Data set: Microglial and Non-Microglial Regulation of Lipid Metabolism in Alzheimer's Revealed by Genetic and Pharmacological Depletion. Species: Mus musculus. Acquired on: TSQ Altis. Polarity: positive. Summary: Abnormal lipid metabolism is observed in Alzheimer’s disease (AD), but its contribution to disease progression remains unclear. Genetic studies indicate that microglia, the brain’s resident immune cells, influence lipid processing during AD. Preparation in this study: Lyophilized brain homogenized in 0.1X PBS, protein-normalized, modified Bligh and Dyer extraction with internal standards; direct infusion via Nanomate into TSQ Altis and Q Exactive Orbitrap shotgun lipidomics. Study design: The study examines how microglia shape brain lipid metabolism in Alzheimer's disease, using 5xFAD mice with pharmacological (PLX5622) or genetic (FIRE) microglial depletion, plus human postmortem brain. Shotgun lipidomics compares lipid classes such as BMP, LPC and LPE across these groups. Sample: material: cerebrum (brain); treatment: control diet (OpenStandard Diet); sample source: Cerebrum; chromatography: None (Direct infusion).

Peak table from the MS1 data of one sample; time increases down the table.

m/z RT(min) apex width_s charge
485.2 9.13 2.0e5 59 -
881.6 9.15 2.6e5 155 -
419.2 9.15 2.6e5 60 -
996.7 9.15 2.4e5 18 -
639.3 9.15 2.4e5 29 -
589.3 9.15 2.3e5 12 -
443.2 9.17 2.7e5 60 -
371.1 9.17 2.3e5 60 -
488.3 9.17 2.3e5 60 -
867.3 9.17 2.3e5 10 -
460.3 9.17 2.2e5 60 -
478.2 9.17 2.1e5 60 -
972.0 9.17 2.1e5 18 -
534.3 9.17 2.0e5 55 -
567.1 9.17 1.9e5 22 -
524.1 9.17 1.8e5 20 -
959.6 9.20 2.5e5 150 -
987.4 9.20 2.5e5 166 -
546.4 9.20 2.4e5 26 -
665.0 9.20 1.8e5 8 -
462.3 9.20 1.7e5 12 -
945.9 9.22 2.6e5 14 -
566.3 9.22 2.4e5 27 -
582.5 9.22 1.6e5 17 -
595.5 9.24 2.7e5 12 -
479.2 9.24 2.7e5 60 -
948.6 9.24 2.6e5 18 1
961.1 9.24 2.5e5 10 -
368.2 9.24 2.5e5 59 -
969.6 9.24 2.4e5 17 -
594.8 9.24 2.3e5 12 -
965.6 9.24 2.2e5 140 -
602.4 9.24 2.0e5 8 -
522.3 9.24 1.6e5 14 -
931.9 9.26 2.8e5 164 -
353.1 9.26 2.7e5 60 -
588.9 9.26 2.5e5 13 -
455.2 9.26 2.3e5 60 -
930.2 9.26 2.2e5 142 -
438.2 9.26 2.0e5 44 -
958.5 9.28 2.7e5 178 -
539.3 9.28 2.1e5 23 -
510.2 9.28 2.1e5 44 -
552.4 9.28 1.9e5 14 -
565.3 9.31 2.5e5 36 -
970.5 9.33 2.7e5 44 -
894.9 9.33 2.5e5 12 -
994.8 9.33 2.4e5 35 -
989.4 9.33 2.2e5 25 -
662.5 9.33 2.1e5 20 -
965.1 9.35 2.6e5 16 -
961.7 9.35 2.5e5 181 -
625.4 9.35 2.4e5 362 -
596.4 9.35 2.2e5 27 -
570.4 9.35 2.1e5 185 -
660.5 9.35 2.0e5 47 -
591.4 9.35 1.8e5 9 -
569.4 9.35 1.6e5 12 -
964.3 9.37 2.4e5 16 -
979.6 9.37 2.2e5 171 -
637.1 9.37 2.2e5 10 -
571.3 9.37 2.1e5 29 -
656.6 9.37 2.0e5 7 -
940.2 9.37 2.0e5 7 1
998.6 9.39 2.6e5 181 -
663.7 9.39 2.2e5 8 -
666.4 9.39 2.0e5 16 -
908.4 9.41 2.7e5 167 -
986.7 9.41 2.7e5 158 1
637.3 9.41 2.6e5 181 -
968.1 9.41 2.6e5 12 -
885.0 9.41 2.6e5 8 -
890.3 9.41 2.5e5 14 -
888.3 9.41 2.4e5 8 -
985.1 9.41 2.3e5 27 -
617.6 9.41 2.1e5 14 -
511.2 9.41 1.7e5 16 -
928.3 9.44 2.5e5 8 -
995.7 9.44 2.5e5 47 -
469.2 9.44 2.3e5 60 -
594.4 9.44 2.1e5 30 -
497.2 9.44 2.0e5 38 -
422.2 9.44 1.9e5 59 -
576.4 9.44 1.8e5 27 -
475.2 9.44 1.8e5 26 -
542.2 9.44 1.7e5 16 -
352.1 9.44 1.6e5 36 -
972.8 9.46 2.6e5 7 -
954.2 9.46 2.5e5 31 -
917.4 9.46 2.5e5 14 -
991.6 9.46 2.4e5 328 -
553.3 9.46 2.4e5 33 -
955.8 9.46 2.4e5 16 -
959.7 9.46 2.3e5 20 -
997.7 9.48 2.5e5 173 -
431.2 9.48 2.4e5 60 -
951.2 9.48 2.3e5 170 -
909.2 9.48 2.3e5 22 -
887.3 9.48 2.2e5 7 -
976.1 9.48 2.1e5 14 -
557.9 9.48 2.1e5 12 -
644.6 9.48 2.1e5 20 -
667.7 9.48 2.0e5 9 -
665.6 9.48 1.9e5 16 -
588.5 9.48 1.9e5 10 -
400.3 9.48 1.8e5 38 -
960.7 9.50 2.5e5 39 -
964.7 9.50 2.4e5 17 -
982.2 9.50 2.3e5 162 -
954.9 9.50 2.2e5 10 -
493.3 9.50 2.1e5 60 -
636.5 9.50 1.9e5 8 -
452.2 9.50 1.8e5 36 -
462.3 9.50 1.7e5 27 -
607.3 9.50 1.7e5 163 -
932.5 9.52 2.6e5 30 -
947.3 9.52 2.6e5 17 -
970.8 9.52 2.5e5 25 -
499.3 9.52 2.5e5 47 -
678.4 9.52 2.5e5 48 -
401.2 9.52 2.2e5 60 -
417.2 9.52 2.2e5 60 -
518.3 9.52 2.0e5 34 -
567.3 9.52 1.8e5 20 -
616.9 9.54 2.4e5 29 -
934.0 9.54 2.3e5 12 -
994.4 9.57 2.5e5 14 -
958.2 9.57 2.3e5 7 -
976.6 9.59 2.6e5 154 -
898.0 9.59 2.5e5 13 -
967.3 9.59 2.5e5 165 -
928.8 9.59 2.4e5 14 -
589.4 9.59 2.4e5 170 -
996.5 9.59 2.3e5 18 -
492.3 9.59 2.3e5 60 -
993.5 9.59 2.3e5 35 -
990.1 9.59 2.2e5 31 -
690.7 9.59 2.1e5 8 -
581.3 9.59 1.9e5 10 -
990.6 9.61 2.7e5 174 -
543.0 9.61 2.7e5 10 -
949.0 9.61 2.3e5 7 -
449.2 9.61 2.2e5 60 -
642.5 9.61 1.9e5 23 -
963.8 9.63 2.7e5 166 -
926.8 9.63 2.6e5 13 -
931.5 9.63 2.6e5 34 -
982.6 9.63 2.5e5 26 -
609.2 9.63 2.4e5 162 -
638.4 9.63 2.3e5 174 -
577.4 9.63 2.2e5 43 -
987.1 9.63 2.0e5 20 -
584.5 9.63 1.4e5 7 -
619.4 9.65 2.7e5 303 -
903.0 9.65 2.5e5 20 -
415.2 9.65 2.3e5 60 -
566.5 9.65 2.2e5 17 -
597.4 9.65 1.8e5 21 -
666.5 9.65 1.7e5 10 -
627.5 9.67 2.6e5 175 -
980.6 9.67 2.3e5 12 1
935.4 9.67 2.2e5 9 -
969.1 9.67 2.2e5 8 -
466.2 9.67 2.2e5 48 -
394.2 9.67 2.1e5 60 -
520.4 9.67 1.6e5 22 -
889.1 9.70 2.6e5 16 -
621.1 9.70 2.6e5 9 -
956.9 9.70 2.3e5 29 -
672.3 9.70 2.3e5 22 -
635.4 9.70 2.2e5 13 -
571.5 9.70 2.0e5 23 -
909.9 9.70 2.0e5 12 -
663.7 9.70 1.8e5 13 -
867.7 9.72 2.7e5 26 -
958.6 9.72 2.7e5 176 -
972.4 9.72 2.6e5 30 -
975.6 9.72 2.6e5 305 -
980.2 9.72 2.3e5 21 -
360.2 9.72 2.2e5 60 -
665.9 9.72 1.7e5 10 -
988.4 9.74 2.5e5 174 -
928.4 9.74 2.3e5 148 -
962.1 9.74 2.3e5 21 -
565.1 9.76 2.7e5 163 -
472.2 9.76 2.5e5 60 -
663.1 9.76 2.1e5 27 -
561.4 9.76 2.0e5 13 -
637.9 9.76 1.9e5 29 -
557.1 9.76 1.8e5 14 -
454.3 9.76 1.7e5 48 -
596.1 9.78 2.5e5 12 -
953.4 9.78 2.4e5 143 -
645.2 9.78 2.4e5 148 -
671.4 9.78 2.3e5 13 -
398.2 9.78 1.9e5 60 -
881.3 9.78 1.8e5 9 -
506.3 9.78 1.6e5 13 -
983.7 9.80 2.7e5 196 -
376.2 9.80 2.5e5 60 -
